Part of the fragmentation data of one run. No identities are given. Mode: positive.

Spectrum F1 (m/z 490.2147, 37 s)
{(203.103,1000) (217.081,690) (189.087,346) (141.101,159) (169.097,134) (171.078,134) (261.144,133) (229.153,128) (84.046,126) (274.139,122)}

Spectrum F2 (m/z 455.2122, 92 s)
{(229.154,1000) (215.139,366) (110.072,246) (211.107,229) (251.141,221) (227.102,214) (118.088,206) (230.151,206) (203.101,199) (244.131,176)}

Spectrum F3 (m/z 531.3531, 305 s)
{(531.351,1000) (235.118,578) (406.301,201) (229.158,161) (184.993,156) (102.072,142) (333.965,137) (345.167,125) (157.074,122) (278.094,115)}

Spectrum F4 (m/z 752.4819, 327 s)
{(266.152,1000) (267.155,262) (509.314,102) (264.134,75) (393.732,69) (365.280,54) (284.162,53) (131.030,49) (244.163,45) (581.060,42)}

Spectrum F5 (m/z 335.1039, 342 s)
{(162.055,1000) (163.080,284) (163.056,263) (174.059,210) (50.923,149) (116.054,149) (234.130,138) (132.983,136) (131.000,134) (333.156,134)}

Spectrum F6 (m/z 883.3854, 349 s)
{(453.186,1000) (454.188,251) (453.248,188) (453.232,129) (116.066,78) (475.118,73) (748.118,73) (319.081,72) (376.907,70) (567.118,69)}

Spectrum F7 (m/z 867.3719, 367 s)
{(453.168,1000) (454.170,254) (455.169,199) (437.198,107) (456.172,31) (396.784,25) (121.862,24) (675.405,22) (454.251,21) (590.046,20)}

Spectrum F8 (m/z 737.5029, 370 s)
{(437.194,1000) (737.499,887) (323.308,254) (306.276,243) (95.088,138) (440.982,135) (305.894,107) (323.342,101) (570.025,101) (117.093,98)}

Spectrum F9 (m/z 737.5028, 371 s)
{(437.193,1000) (737.501,920) (438.198,747) (439.198,302) (323.305,187) (303.115,150) (315.003,144) (182.015,142) (215.070,142) (323.353,132)}

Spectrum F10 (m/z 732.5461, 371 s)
{(437.193,1000) (438.194,204) (117.088,103) (439.204,83) (233.180,72) (151.008,60) (87.004,59) (135.079,58) (320.185,58) (204.013,55)}

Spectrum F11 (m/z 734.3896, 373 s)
{(437.194,1000) (438.198,538) (320.184,176) (439.200,152) (321.185,94) (341.058,60) (320.243,58) (323.302,57) (117.089,52) (175.162,49)}

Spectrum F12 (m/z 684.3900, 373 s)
{(270.185,1000) (272.201,611) (271.189,175) (272.016,62) (437.206,61) (341.161,49) (593.150,48) (501.264,47) (254.243,45) (270.028,45)}

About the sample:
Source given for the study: Homo sapiens
Mass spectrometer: maXis
Preparation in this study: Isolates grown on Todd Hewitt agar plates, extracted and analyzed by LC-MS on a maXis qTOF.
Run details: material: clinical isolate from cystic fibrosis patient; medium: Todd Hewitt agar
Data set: CF Strains Todd Hewitt Agar
Keywords: Cystic fibrosis, bacterial isolates
